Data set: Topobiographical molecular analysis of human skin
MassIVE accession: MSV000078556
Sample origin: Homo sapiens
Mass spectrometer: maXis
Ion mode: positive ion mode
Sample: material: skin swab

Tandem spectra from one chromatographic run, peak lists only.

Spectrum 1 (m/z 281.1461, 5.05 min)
Ion m/z | intensity
96.0071 | 74
99.0487 | 86
101.0609 | 196
105.0331 | 362
163.0753 | 999
164.0773 | 126
165.1251 | 80
183.0994 | 92
195.1765 | 80
223.0550 | 86
234.2202 | 77
239.2379 | 86
279.1943 | 132
279.2290 | 104

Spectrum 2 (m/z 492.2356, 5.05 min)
Ion m/z | intensity
105.0333 | 578
117.0911 | 550
118.0948 | 160
129.0745 | 94
149.0600 | 999
150.0645 | 118
193.0504 | 115
193.0847 | 425
194.0891 | 136
199.0596 | 90
211.0894 | 104
341.1006 | 505
399.1476 | 132
475.1960 | 97

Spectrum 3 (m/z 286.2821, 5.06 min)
Ion m/z | intensity
111.1186 | 53
121.1034 | 51
139.0390 | 51
221.1859 | 104
238.2561 | 125
244.2275 | 51
250.2477 | 97
251.2033 | 91
251.2346 | 70
253.0279 | 51
268.2639 | 999
269.2646 | 216
270.2095 | 68
270.2706 | 78

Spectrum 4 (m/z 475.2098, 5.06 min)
Ion m/z | intensity
105.0340 | 390
109.0657 | 106
117.0915 | 288
149.0594 | 999
173.1308 | 161
193.0870 | 402
194.0900 | 152
212.1243 | 114
213.1566 | 106
233.1494 | 186
304.1328 | 97
318.1757 | 114
341.1089 | 119
473.2541 | 110

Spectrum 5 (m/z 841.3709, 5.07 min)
Ion m/z | intensity
91.0535 | 555
117.0671 | 999
119.0874 | 745
121.0701 | 888
143.0826 | 666
179.0817 | 682
180.0903 | 666
183.1020 | 602
196.1193 | 602
197.1382 | 571
279.1760 | 586
339.1932 | 571
393.2346 | 539
481.2175 | 539

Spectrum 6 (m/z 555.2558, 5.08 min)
Ion m/z | intensity
93.0712 | 354
103.0541 | 316
117.0702 | 784
118.0739 | 493
131.0847 | 999
141.1194 | 329
167.1112 | 367
177.0930 | 329
207.1839 | 316
293.2022 | 367
337.1073 | 354
474.2888 | 430
495.2163 | 430
553.3370 | 695

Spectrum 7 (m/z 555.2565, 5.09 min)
Ion m/z | intensity
105.0681 | 396
117.0699 | 603
131.0837 | 603
132.0956 | 444
145.1021 | 904
183.0984 | 428
227.1678 | 713
239.1642 | 603
398.2345 | 444
442.2000 | 428
490.3013 | 444
495.2138 | 999
533.7781 | 428
553.2953 | 713

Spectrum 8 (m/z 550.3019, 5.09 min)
Ion m/z | intensity
107.0875 | 184
117.0712 | 341
129.0712 | 188
131.0856 | 166
173.1304 | 521
233.1533 | 444
234.1554 | 235
337.1062 | 239
377.1921 | 149
434.2690 | 128
473.2392 | 999
474.2429 | 201
527.0007 | 218
547.3439 | 192

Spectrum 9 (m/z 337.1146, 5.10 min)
Ion m/z | intensity
105.0662 | 186
111.0830 | 171
113.0575 | 164
116.0624 | 178
130.0636 | 200
163.0696 | 285
192.0611 | 200
208.1238 | 207
221.8836 | 193
233.1235 | 164
237.0777 | 186
249.0584 | 164
258.7596 | 171
335.2161 | 999

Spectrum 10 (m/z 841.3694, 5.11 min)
Ion m/z | intensity
117.0708 | 999
129.0670 | 836
167.0899 | 877
168.0946 | 612
177.0957 | 856
221.1321 | 795
221.1545 | 673
235.1466 | 735
285.1080 | 571
319.1874 | 571
481.2166 | 755
620.8892 | 673
744.4023 | 612
839.3579 | 591

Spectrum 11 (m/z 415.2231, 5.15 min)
Ion m/z | intensity
104.0618 | 54
107.0848 | 69
108.0906 | 61
115.0569 | 45
117.0744 | 47
119.0850 | 999
120.0879 | 172
135.0793 | 101
199.1129 | 49
211.1148 | 47
281.1308 | 57
389.7174 | 45
399.0839 | 49
413.2903 | 57

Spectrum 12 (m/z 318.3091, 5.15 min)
Ion m/z | intensity
105.0662 | 72
106.0406 | 66
137.0276 | 69
149.0598 | 108
150.0610 | 135
181.1378 | 80
199.1662 | 69
201.0451 | 86
237.0654 | 66
282.2755 | 141
283.2748 | 102
297.1102 | 69
300.2861 | 287
316.3199 | 999

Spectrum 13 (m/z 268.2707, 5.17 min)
Ion m/z | intensity
75.1035 | 224
142.9797 | 241
155.1127 | 232
156.0473 | 215
160.0468 | 448
169.0533 | 689
178.0546 | 853
211.2005 | 215
224.0957 | 344
227.0839 | 353
236.0887 | 999
237.0899 | 250
245.0944 | 448
255.1006 | 250

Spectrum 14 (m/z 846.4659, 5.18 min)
Ion m/z | intensity
111.0448 | 30
119.0860 | 415
120.0882 | 43
129.0561 | 31
135.0803 | 168
147.0622 | 34
281.1389 | 91
415.2117 | 999
416.2139 | 268
417.2166 | 50
432.2389 | 324
433.2424 | 85
437.1935 | 700
438.1997 | 38

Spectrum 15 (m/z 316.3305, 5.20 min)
Ion m/z | intensity
84.0413 | 88
105.0333 | 111
106.0879 | 127
127.1143 | 88
149.0599 | 999
150.0632 | 293
193.9865 | 101
218.0909 | 88
236.0959 | 94
244.1094 | 91
256.1211 | 88
278.2208 | 98
279.2303 | 101
298.2663 | 107

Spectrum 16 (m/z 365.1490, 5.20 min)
Ion m/z | intensity
91.0576 | 805
111.9817 | 838
165.0152 | 741
179.0352 | 741
195.0987 | 773
198.0649 | 838
199.1157 | 870
241.0713 | 773
243.0946 | 999
259.1339 | 773
267.1783 | 773
275.2103 | 773
342.1180 | 773
346.2791 | 838

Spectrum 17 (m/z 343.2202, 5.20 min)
Ion m/z | intensity
105.0347 | 648
106.0377 | 125
107.0875 | 104
109.1001 | 107
121.1018 | 93
138.1004 | 97
146.0464 | 93
163.0762 | 999
164.0785 | 211
171.0984 | 150
220.1276 | 100
255.1578 | 93
279.2315 | 97
325.1987 | 304

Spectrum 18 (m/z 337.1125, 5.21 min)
Ion m/z | intensity
77.9737 | 159
100.0704 | 123
105.0336 | 147
114.0575 | 118
145.0150 | 135
149.0995 | 123
153.0514 | 118
160.9890 | 123
171.1217 | 182
181.1217 | 118
195.1016 | 165
223.1500 | 165
321.2545 | 147
335.2177 | 999

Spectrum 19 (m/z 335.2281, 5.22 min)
Ion m/z | intensity
107.0875 | 399
149.0597 | 983
150.0594 | 492
193.0544 | 461
209.0743 | 353
223.1233 | 353
243.0264 | 353
261.2187 | 369
272.1676 | 399
279.0999 | 353
318.2005 | 384
319.2051 | 399
332.9199 | 369
333.2013 | 999

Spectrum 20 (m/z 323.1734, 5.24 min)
Ion m/z | intensity
107.0485 | 135
133.0658 | 274
151.0779 | 262
176.0834 | 266
177.0918 | 329
185.0959 | 145
204.1123 | 125
243.1057 | 135
259.1697 | 178
269.1171 | 119
281.1208 | 109
321.1094 | 999
321.2030 | 351
321.2363 | 200

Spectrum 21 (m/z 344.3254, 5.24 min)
Ion m/z | intensity
105.0330 | 492
106.0383 | 71
109.1010 | 122
124.0749 | 65
156.0796 | 65
163.0754 | 999
164.0784 | 120
193.1224 | 71
278.2828 | 108
289.7329 | 68
293.2124 | 74
308.2940 | 831
309.2979 | 265
326.3011 | 148

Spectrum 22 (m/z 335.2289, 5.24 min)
Ion m/z | intensity
95.0838 | 418
103.0541 | 491
125.0958 | 509
149.0600 | 999
150.0588 | 400
178.0813 | 400
201.0902 | 454
225.1475 | 509
237.1235 | 418
280.2393 | 691
307.2128 | 400
317.2576 | 509
320.1685 | 491
333.2053 | 727

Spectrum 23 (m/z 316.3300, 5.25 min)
Ion m/z | intensity
99.0823 | 105
105.0346 | 495
105.0673 | 116
106.0488 | 97
109.0997 | 105
123.1165 | 127
149.0589 | 747
163.0752 | 999
164.0786 | 149
177.0916 | 180
279.2294 | 196
280.2404 | 122
281.2097 | 481
282.2186 | 196

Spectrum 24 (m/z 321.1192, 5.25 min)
Ion m/z | intensity
105.0437 | 510
116.0645 | 530
131.0472 | 632
133.0970 | 530
176.0847 | 999
177.0897 | 795
191.1089 | 775
203.1028 | 551
230.1352 | 530
246.1953 | 489
270.1342 | 551
295.1653 | 632
301.2162 | 979
319.1895 | 775

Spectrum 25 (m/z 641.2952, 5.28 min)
Ion m/z | intensity
111.0446 | 290
119.0838 | 276
128.0622 | 305
129.0697 | 517
143.0858 | 255
144.0882 | 297
145.1013 | 290
171.1125 | 297
199.1444 | 999
259.1683 | 269
341.1711 | 269
465.6847 | 220
581.2680 | 397
639.2635 | 305

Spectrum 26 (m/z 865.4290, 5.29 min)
Ion m/z | intensity
111.0441 | 277
155.0692 | 999
173.0822 | 323
206.1177 | 133
217.1066 | 492
265.8992 | 143
279.0932 | 174
319.2511 | 133
552.2975 | 133
681.3209 | 133
684.8496 | 138
821.3605 | 154
822.4084 | 205
862.4381 | 164

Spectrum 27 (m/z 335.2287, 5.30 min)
Ion m/z | intensity
105.0315 | 522
122.0675 | 522
149.0624 | 999
150.0614 | 568
151.0555 | 522
180.1783 | 658
205.0742 | 522
245.1076 | 545
257.1882 | 636
303.1163 | 568
317.2045 | 568
333.1606 | 749
333.2061 | 704
333.3201 | 681

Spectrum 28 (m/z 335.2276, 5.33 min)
Ion m/z | intensity
107.0442 | 284
149.0587 | 999
150.0632 | 908
171.1372 | 500
221.1761 | 295
245.1574 | 284
263.1019 | 295
263.2374 | 397
305.1599 | 306
317.1158 | 318
317.2093 | 295
319.2251 | 295
330.2115 | 295
333.2003 | 511

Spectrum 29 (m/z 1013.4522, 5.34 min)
Ion m/z | intensity
141.0689 | 803
147.0800 | 825
182.0729 | 565
183.1208 | 890
217.1287 | 543
226.1219 | 608
331.2095 | 586
332.2029 | 608
391.2339 | 695
593.2745 | 652
653.3032 | 782
773.3314 | 608
833.3538 | 999
1011.3949 | 565

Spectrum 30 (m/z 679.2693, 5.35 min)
Ion m/z | intensity
149.0628 | 72
334.0961 | 70
337.1048 | 712
338.1080 | 237
362.3266 | 67
363.1281 | 74
363.2108 | 61
364.1722 | 63
365.1355 | 999
365.2305 | 57
366.1353 | 441
366.1916 | 83
367.1425 | 59
662.3855 | 72

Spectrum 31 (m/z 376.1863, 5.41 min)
Ion m/z | intensity
105.0339 | 191
106.0364 | 24
149.0599 | 999
150.0629 | 100
151.0640 | 17
337.1028 | 22

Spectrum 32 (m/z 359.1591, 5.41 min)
Ion m/z | intensity
101.0174 | 12
105.0338 | 214
106.0357 | 66
109.1009 | 17
136.1189 | 10
147.0886 | 10
149.0339 | 10
149.0598 | 999
150.0639 | 74
151.1131 | 11
163.0755 | 141
164.0736 | 16
173.1044 | 12
193.1371 | 10

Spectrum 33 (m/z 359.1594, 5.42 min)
Ion m/z | intensity
104.0698 | 34
105.0337 | 489
119.0828 | 40
135.1163 | 37
149.0602 | 999
149.0897 | 33
150.0639 | 207
163.0751 | 448
164.0800 | 73
181.1243 | 39
209.1546 | 33
232.0739 | 37
342.1839 | 43
357.1235 | 41

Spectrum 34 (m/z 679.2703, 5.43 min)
Ion m/z | intensity
241.0835 | 36
247.0914 | 41
252.1618 | 44
328.7064 | 41
337.1046 | 588
338.1043 | 52
365.1357 | 999
365.2276 | 44
366.1376 | 246
366.1873 | 41
367.2089 | 41
416.1441 | 38
569.1766 | 39
594.3055 | 45

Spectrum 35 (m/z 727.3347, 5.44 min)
Ion m/z | intensity
107.0853 | 432
121.0975 | 355
131.0830 | 720
133.1026 | 365
143.0838 | 374
155.0833 | 643
157.1011 | 740
183.1099 | 355
225.1643 | 999
337.1088 | 288
434.0586 | 288
547.2433 | 288
647.3036 | 355
725.3890 | 336

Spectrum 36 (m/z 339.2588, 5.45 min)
Ion m/z | intensity
223.1010 | 10
294.2106 | 10
297.1853 | 11
337.1047 | 999
337.2377 | 12

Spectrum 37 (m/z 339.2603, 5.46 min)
Ion m/z | intensity
105.0326 | 12
212.0880 | 18
216.0342 | 13
219.1138 | 12
221.1122 | 17
250.0727 | 14
253.1078 | 16
280.2336 | 13
298.1390 | 13
308.1229 | 13
314.3246 | 13
337.1040 | 999
337.1957 | 25
337.2314 | 20

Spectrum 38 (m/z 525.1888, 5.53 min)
Ion m/z | intensity
105.0357 | 818
106.0426 | 787
157.1221 | 848
162.1034 | 818
176.1547 | 818
228.1588 | 848
247.1695 | 999
305.2605 | 848
330.2403 | 787
361.2865 | 818
375.3326 | 969
491.3713 | 878
509.3932 | 908
523.2501 | 939

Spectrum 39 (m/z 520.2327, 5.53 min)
Ion m/z | intensity
105.0332 | 173
106.0365 | 134
117.0916 | 81
147.0790 | 103
149.0600 | 999
150.0627 | 136
163.0743 | 181
193.0851 | 323
194.0879 | 153
261.1188 | 86
293.1021 | 684
294.1012 | 192
337.1245 | 337
483.3033 | 81

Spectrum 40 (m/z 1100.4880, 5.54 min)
Ion m/z | intensity
115.0556 | 397
143.0856 | 337
207.1294 | 337
213.1012 | 349
221.1252 | 421
245.1341 | 337
417.2471 | 409
619.2742 | 421
635.3265 | 397
799.3582 | 638
800.3485 | 542
859.3748 | 999
860.3881 | 421
920.3873 | 578

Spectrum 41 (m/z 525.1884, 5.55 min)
Ion m/z | intensity
105.0356 | 795
117.0993 | 571
211.1003 | 611
219.2140 | 632
235.1252 | 571
261.1038 | 999
401.2317 | 591
487.2777 | 673
487.3361 | 652
488.3436 | 571
489.3508 | 816
490.3625 | 591
508.0077 | 571
523.3235 | 591

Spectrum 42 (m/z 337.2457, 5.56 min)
Ion m/z | intensity
94.0744 | 615
149.0655 | 589
149.1300 | 666
163.0771 | 845
165.0943 | 615
193.1151 | 615
194.1333 | 768
199.0511 | 666
199.1297 | 692
201.1297 | 640
218.1172 | 640
227.1419 | 615
317.1734 | 615
320.2360 | 999

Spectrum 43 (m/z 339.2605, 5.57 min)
Ion m/z | intensity
105.0702 | 30
109.0884 | 34
141.9554 | 28
159.9863 | 29
196.0440 | 34
201.1437 | 31
227.1268 | 28
233.1354 | 30
259.1753 | 29
273.1885 | 31
275.2068 | 35
311.1792 | 43
337.1050 | 999
337.2358 | 78

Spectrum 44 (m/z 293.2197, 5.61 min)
Ion m/z | intensity
99.0825 | 121
105.0691 | 96
107.0528 | 115
135.1179 | 113
139.1109 | 121
151.1110 | 999
152.1150 | 250
163.1146 | 127
165.1277 | 141
177.1280 | 214
223.1317 | 101
275.1992 | 309
276.1985 | 177
291.1891 | 107

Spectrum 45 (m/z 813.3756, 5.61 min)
Ion m/z | intensity
91.0545 | 550
103.0539 | 420
129.0705 | 681
141.0672 | 695
143.0881 | 826
181.0979 | 826
184.1200 | 724
251.1806 | 999
431.2351 | 435
453.2248 | 507
454.2260 | 927
513.2507 | 521
573.2488 | 652
732.3500 | 435

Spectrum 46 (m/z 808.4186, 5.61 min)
Ion m/z | intensity
128.0645 | 134
145.1004 | 124
158.1055 | 134
167.0824 | 145
169.0986 | 200
181.1011 | 167
184.1193 | 167
311.1989 | 174
371.2209 | 174
372.2242 | 145
431.2428 | 450
491.2580 | 145
731.3491 | 999
732.3510 | 592

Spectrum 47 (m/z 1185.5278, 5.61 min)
Ion m/z | intensity
195.1174 | 370
443.2516 | 451
705.3253 | 451
825.3602 | 467
827.3643 | 419
885.3978 | 459
945.4047 | 644
946.4200 | 516
1005.4263 | 370
1006.4374 | 475
1065.4530 | 999
1125.4843 | 346
1126.4885 | 443
1181.5416 | 661

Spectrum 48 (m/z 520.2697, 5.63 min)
Ion m/z | intensity
105.0326 | 413
117.0902 | 473
149.0204 | 232
163.0745 | 999
164.0775 | 306
207.0663 | 110
221.1131 | 357
252.1364 | 89
285.1679 | 86
323.1420 | 92
369.1322 | 149
487.3549 | 128
517.3073 | 110
520.2674 | 107

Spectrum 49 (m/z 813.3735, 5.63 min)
Ion m/z | intensity
91.0537 | 823
117.0720 | 803
121.1049 | 568
143.0852 | 705
155.0839 | 724
181.1001 | 627
193.1287 | 568
223.1456 | 823
251.1797 | 842
371.2180 | 999
432.2293 | 627
453.2222 | 744
651.3977 | 607
809.4127 | 627

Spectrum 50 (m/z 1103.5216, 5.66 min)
Ion m/z | intensity
155.0693 | 481
217.1111 | 419
237.1278 | 357
253.1448 | 345
278.0278 | 345
385.2162 | 321
865.4167 | 370
985.4322 | 333
1039.4492 | 370
1043.4795 | 592
1099.4576 | 777
1099.5388 | 592
1100.4740 | 999
1101.4677 | 604

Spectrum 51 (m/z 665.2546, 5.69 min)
Ion m/z | intensity
103.0601 | 63
135.0839 | 54
159.1123 | 59
168.1073 | 65
173.0884 | 54
177.1087 | 57
194.1055 | 54
209.1345 | 61
328.1767 | 54
337.1036 | 499
338.1093 | 76
351.1198 | 999
352.1230 | 302
365.1406 | 81

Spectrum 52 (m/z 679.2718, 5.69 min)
Ion m/z | intensity
107.0545 | 68
223.1338 | 68
233.1293 | 68
245.1449 | 70
277.1353 | 73
311.1248 | 70
337.1036 | 645
338.1046 | 196
351.1195 | 539
352.1227 | 168
365.1367 | 999
366.1400 | 138
367.1385 | 75
646.2977 | 75

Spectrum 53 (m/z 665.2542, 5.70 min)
Ion m/z | intensity
123.1176 | 33
183.1960 | 33
185.1308 | 33
249.1460 | 36
337.1042 | 999
338.1116 | 296
339.1122 | 45
351.1207 | 859
352.1205 | 279
353.1301 | 38
452.3633 | 40
609.2015 | 42
629.3900 | 41
661.3776 | 41

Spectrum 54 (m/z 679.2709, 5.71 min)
Ion m/z | intensity
141.1169 | 21
151.1141 | 23
191.1031 | 22
274.1808 | 23
337.1055 | 158
338.1088 | 66
351.1200 | 999
352.1250 | 168
353.1227 | 55
365.1353 | 246
366.1396 | 98
367.1417 | 58
469.3214 | 22
649.7700 | 22

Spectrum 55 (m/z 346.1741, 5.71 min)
Ion m/z | intensity
91.0558 | 50
92.0545 | 62
105.0345 | 358
106.0362 | 126
119.0494 | 636
120.0532 | 142
134.1081 | 48
149.0607 | 501
150.0631 | 166
163.0760 | 999
164.0786 | 282
209.1920 | 54
305.1681 | 50
321.0689 | 50

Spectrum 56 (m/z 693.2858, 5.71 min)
Ion m/z | intensity
133.0900 | 91
160.9888 | 135
165.0891 | 102
223.1676 | 113
351.1182 | 878
352.1213 | 267
365.1360 | 999
366.1431 | 194
367.1430 | 99
443.3960 | 99
503.3259 | 121
617.4645 | 99
677.4231 | 113
690.4125 | 91

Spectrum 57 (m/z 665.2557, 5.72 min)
Ion m/z | intensity
143.1103 | 67
147.1054 | 62
197.1032 | 65
249.0737 | 60
251.0987 | 74
337.1048 | 999
337.2325 | 98
338.1091 | 204
345.2212 | 60
351.1212 | 752
352.1218 | 168
353.1278 | 89
663.3622 | 79
663.4122 | 96

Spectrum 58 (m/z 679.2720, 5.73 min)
Ion m/z | intensity
105.0681 | 70
122.0696 | 68
189.2330 | 65
197.0530 | 65
336.0505 | 68
337.1016 | 571
338.1070 | 233
351.1219 | 125
352.1185 | 125
353.1928 | 75
365.1353 | 999
366.1412 | 183
367.1440 | 85
454.7388 | 73

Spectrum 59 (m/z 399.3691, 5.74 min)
Ion m/z | intensity
97.0677 | 12
105.0293 | 18
145.0435 | 11
159.0748 | 12
214.1385 | 11
296.2946 | 999
297.1508 | 11
297.2976 | 280
298.2487 | 13
298.2998 | 27
336.2144 | 11
368.2968 | 11
383.2885 | 17
384.2905 | 16

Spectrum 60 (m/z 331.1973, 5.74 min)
Ion m/z | intensity
95.0856 | 52
105.0330 | 281
107.1058 | 52
149.0595 | 999
150.0639 | 217
163.0769 | 52
163.1556 | 54
171.1188 | 56
247.8888 | 58
283.2070 | 60
301.1471 | 52
313.2766 | 112
314.2786 | 52
329.3271 | 54

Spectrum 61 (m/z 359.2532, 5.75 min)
Ion m/z | intensity
105.0323 | 431
125.0933 | 78
153.0970 | 88
163.0751 | 999
164.0784 | 211
171.0304 | 78
171.1017 | 149
182.0324 | 78
199.1302 | 117
220.9955 | 75
237.1599 | 75
293.1711 | 71
321.2398 | 68
339.2694 | 68

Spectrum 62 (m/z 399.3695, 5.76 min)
Ion m/z | intensity
109.1029 | 24
159.0743 | 34
176.1176 | 23
195.0511 | 21
233.1503 | 23
291.2439 | 21
296.2466 | 30
296.2944 | 999
297.2986 | 249
298.2990 | 29
329.2051 | 39
337.1995 | 34
358.1674 | 21
383.2833 | 31

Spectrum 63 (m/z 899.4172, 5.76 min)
Ion m/z | intensity
117.0720 | 783
123.0800 | 699
133.1004 | 733
169.1037 | 632
181.1024 | 666
183.1189 | 899
192.0910 | 733
222.1339 | 616
337.2158 | 982
419.2213 | 999
479.2399 | 682
818.3815 | 832
849.3427 | 749
896.4388 | 632

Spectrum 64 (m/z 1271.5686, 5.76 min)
Ion m/z | intensity
195.1156 | 403
355.1819 | 368
469.2748 | 386
791.3638 | 438
851.3821 | 473
971.4306 | 587
972.4188 | 386
1031.4503 | 754
1032.4464 | 421
1091.4678 | 745
1151.4852 | 438
1152.4906 | 920
1211.5077 | 999
1212.5437 | 447

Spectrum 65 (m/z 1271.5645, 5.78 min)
Ion m/z | intensity
207.1227 | 419
221.1313 | 430
913.4098 | 494
971.4203 | 472
1032.4556 | 709
1033.4320 | 472
1091.4674 | 741
1092.4734 | 559
1093.4547 | 419
1151.4773 | 999
1152.4781 | 451
1152.4984 | 547
1211.5070 | 719
1212.5151 | 795

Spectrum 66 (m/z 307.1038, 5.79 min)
Ion m/z | intensity
105.0328 | 139
135.0827 | 23
151.1115 | 24
153.0896 | 69
163.0756 | 999
164.0770 | 115
165.0895 | 56
171.1010 | 64
179.1068 | 45
191.1077 | 26
245.1883 | 46
263.1984 | 58
291.1935 | 236
292.1991 | 56

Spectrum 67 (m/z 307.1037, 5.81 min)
Ion m/z | intensity
91.0955 | 33
105.0335 | 119
123.0822 | 57
151.1140 | 40
163.0388 | 38
163.0759 | 999
164.0803 | 94
219.1401 | 33
263.2053 | 43
265.0080 | 40
287.1639 | 34
289.1820 | 43
291.1946 | 120
305.2968 | 34

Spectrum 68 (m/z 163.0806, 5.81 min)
Ion m/z | intensity
91.0537 | 23
101.9648 | 26
105.0110 | 24
105.0337 | 999
106.0373 | 85
123.0514 | 22
131.0084 | 22
144.0609 | 26
161.0973 | 22
161.1276 | 26

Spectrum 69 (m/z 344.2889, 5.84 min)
Ion m/z | intensity
105.0338 | 378
106.0016 | 79
106.0474 | 135
117.0691 | 85
121.0606 | 85
150.0599 | 85
163.0758 | 999
164.0775 | 168
165.0814 | 89
175.0295 | 92
193.2033 | 89
207.1722 | 82
280.2700 | 82
342.1396 | 82

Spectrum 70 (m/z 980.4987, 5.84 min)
Ion m/z | intensity
129.0687 | 451
133.1037 | 561
169.1039 | 500
193.1004 | 561
196.1204 | 451
197.1328 | 426
219.1137 | 500
223.1464 | 451
234.1451 | 439
303.2087 | 426
363.2317 | 597
505.2547 | 426
903.4305 | 999
904.4438 | 804

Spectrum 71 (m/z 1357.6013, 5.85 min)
Ion m/z | intensity
195.1234 | 480
231.1357 | 299
271.1461 | 307
1057.4758 | 692
1117.4988 | 393
1118.4772 | 519
1177.5028 | 834
1178.5089 | 307
1237.5233 | 504
1238.5304 | 354
1239.5520 | 315
1297.5381 | 999
1298.5518 | 944
1353.6292 | 362

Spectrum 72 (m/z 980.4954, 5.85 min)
Ion m/z | intensity
117.0705 | 660
129.0650 | 433
180.0909 | 386
205.1003 | 349
207.1128 | 405
233.1339 | 358
303.2034 | 650
363.2387 | 443
544.2957 | 349
565.2823 | 349
745.3316 | 509
903.4149 | 999
904.4252 | 528
905.4193 | 377

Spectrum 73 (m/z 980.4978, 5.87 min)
Ion m/z | intensity
95.0845 | 651
155.0863 | 621
167.0870 | 711
180.0999 | 696
183.1163 | 923
195.1133 | 772
223.1497 | 651
234.1290 | 605
247.1506 | 575
303.2082 | 999
364.2517 | 621
685.3044 | 621
903.4226 | 938
904.4352 | 636

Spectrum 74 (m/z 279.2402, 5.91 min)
Ion m/z | intensity
95.0840 | 749
109.0998 | 999
119.0849 | 348
123.1163 | 401
137.1300 | 722
138.1351 | 348
147.1188 | 375
149.0973 | 366
151.1515 | 357
173.1325 | 375
177.1267 | 491
181.1208 | 491
223.1664 | 517
261.2198 | 616

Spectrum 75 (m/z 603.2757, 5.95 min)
Ion m/z | intensity
157.1245 | 83
193.1426 | 71
197.1145 | 77
227.1807 | 83
258.1392 | 74
261.1098 | 623
262.1143 | 140
295.2243 | 91
337.1111 | 94
365.1350 | 999
366.1392 | 316
366.1860 | 77
367.1434 | 105
367.7630 | 71

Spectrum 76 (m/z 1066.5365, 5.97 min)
Ion m/z | intensity
117.0684 | 438
119.0834 | 479
171.1162 | 438
179.0858 | 642
205.0982 | 479
247.1403 | 469
329.2287 | 469
389.2480 | 632
390.2473 | 449
689.3503 | 489
831.3746 | 489
951.4259 | 459
989.4576 | 999
990.4596 | 449

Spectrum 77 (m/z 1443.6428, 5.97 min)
Ion m/z | intensity
131.0858 | 306
132.0460 | 252
330.1968 | 261
355.1587 | 369
1083.4777 | 288
1264.5348 | 270
1323.5530 | 342
1325.5676 | 297
1326.5724 | 279
1383.5934 | 999
1384.5809 | 540
1438.6923 | 333
1439.6482 | 261
1440.6433 | 405

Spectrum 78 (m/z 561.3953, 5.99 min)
Ion m/z | intensity
102.0652 | 562
121.0656 | 749
177.1107 | 999
227.1327 | 421
276.1608 | 421
277.2424 | 421
330.1245 | 390
407.2106 | 624
414.6526 | 421
497.8094 | 406
552.8607 | 859
553.3571 | 468
559.3179 | 624
559.3683 | 468

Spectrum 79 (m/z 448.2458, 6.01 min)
Ion m/z | intensity
105.0336 | 376
123.0800 | 59
133.0843 | 59
149.0603 | 444
163.0748 | 999
164.0789 | 143
191.1030 | 59
211.0972 | 59
221.1387 | 87
225.0308 | 75
284.1413 | 59
295.0603 | 61
307.1531 | 68
430.2967 | 78

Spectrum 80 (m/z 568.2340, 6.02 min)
Ion m/z | intensity
105.0336 | 346
135.1162 | 25
148.0741 | 25
149.0599 | 999
150.0630 | 147
193.0548 | 26
193.0857 | 582
194.0890 | 105
341.1005 | 566
342.1038 | 147
343.1047 | 37
385.1218 | 45
503.4326 | 25
565.3688 | 27

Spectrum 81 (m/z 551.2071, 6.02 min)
Ion m/z | intensity
105.0329 | 353
107.0420 | 98
107.0852 | 59
149.0593 | 999
150.0627 | 120
163.0742 | 131
193.0859 | 670
194.0871 | 109
280.1068 | 59
295.6890 | 59
341.0989 | 146
342.1089 | 115
398.1821 | 61
405.1519 | 59

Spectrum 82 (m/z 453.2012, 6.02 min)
Ion m/z | intensity
121.0681 | 482
133.0843 | 696
164.0788 | 642
165.0907 | 999
166.0890 | 464
235.1005 | 500
235.1646 | 464
260.1752 | 517
266.1745 | 500
277.2166 | 553
303.1413 | 624
355.1895 | 464
382.2633 | 464
451.2894 | 624

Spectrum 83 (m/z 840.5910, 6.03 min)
Ion m/z | intensity
102.0652 | 542
118.0802 | 880
144.1015 | 423
147.0761 | 592
179.1519 | 559
233.1916 | 999
310.1643 | 423
351.1836 | 457
411.2905 | 440
477.2589 | 474
574.3253 | 423
807.5028 | 626
823.5368 | 812
824.5421 | 457

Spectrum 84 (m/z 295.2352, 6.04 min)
Ion m/z | intensity
95.0876 | 136
119.0867 | 124
121.1009 | 328
135.1151 | 405
137.0934 | 118
165.1274 | 115
179.1427 | 999
180.1465 | 168
221.1489 | 148
259.2071 | 245
260.2083 | 180
262.9888 | 121
277.2141 | 547
278.2233 | 163

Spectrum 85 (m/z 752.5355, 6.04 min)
Ion m/z | intensity
107.0869 | 999
143.1079 | 888
148.0805 | 888
163.1108 | 999
177.1111 | 962
209.1200 | 962
222.1320 | 888
362.1278 | 999
445.1142 | 925
447.0964 | 925
487.2320 | 999
585.2174 | 962
615.8348 | 925
661.2546 | 962

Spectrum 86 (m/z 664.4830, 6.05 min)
Ion m/z | intensity
87.0461 | 176
105.0327 | 431
108.0876 | 176
163.0741 | 284
177.1124 | 255
204.1013 | 187
233.1919 | 238
303.2104 | 176
365.1348 | 999
366.1346 | 238
498.1388 | 369
647.4402 | 613
648.4437 | 284
649.4375 | 176

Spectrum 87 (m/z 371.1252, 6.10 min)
Ion m/z | intensity
105.0330 | 798
106.0361 | 62
163.0759 | 999
164.0794 | 91
212.9874 | 50
235.0004 | 47
247.0017 | 45
303.0374 | 59
309.0930 | 91
310.0957 | 68
311.0929 | 75
353.2673 | 51
368.1410 | 55
369.1406 | 52

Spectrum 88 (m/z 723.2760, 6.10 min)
Ion m/z | intensity
218.1022 | 23
362.1291 | 19
363.1139 | 20
365.1381 | 39
379.1587 | 67
380.1443 | 43
381.1103 | 999
382.1154 | 236
383.1130 | 118
384.1169 | 39
430.6555 | 19
458.1795 | 33
484.2299 | 37
484.6676 | 23

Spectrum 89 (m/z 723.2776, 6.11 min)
Ion m/z | intensity
105.0321 | 25
228.1286 | 17
316.1496 | 17
370.1154 | 17
379.1471 | 35
381.1099 | 999
381.9523 | 16
382.1119 | 268
383.1080 | 165
384.1021 | 28
437.1958 | 16
491.8733 | 16
550.7604 | 17
715.7819 | 16

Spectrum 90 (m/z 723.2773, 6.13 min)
Ion m/z | intensity
163.0750 | 21
164.0712 | 13
179.0003 | 14
221.1433 | 13
240.1611 | 13
253.0940 | 14
359.1654 | 14
362.1255 | 19
365.1309 | 19
381.1093 | 999
382.1146 | 230
383.1095 | 122
384.1104 | 19
511.5403 | 14

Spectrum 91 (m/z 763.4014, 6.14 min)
Ion m/z | intensity
105.0324 | 159
146.9798 | 121
274.0435 | 85
365.1373 | 162
418.0833 | 96
419.0765 | 126
419.1781 | 104
421.2318 | 999
422.2360 | 181
423.2405 | 99
435.0820 | 99
436.0826 | 126
617.7904 | 115
761.2095 | 96
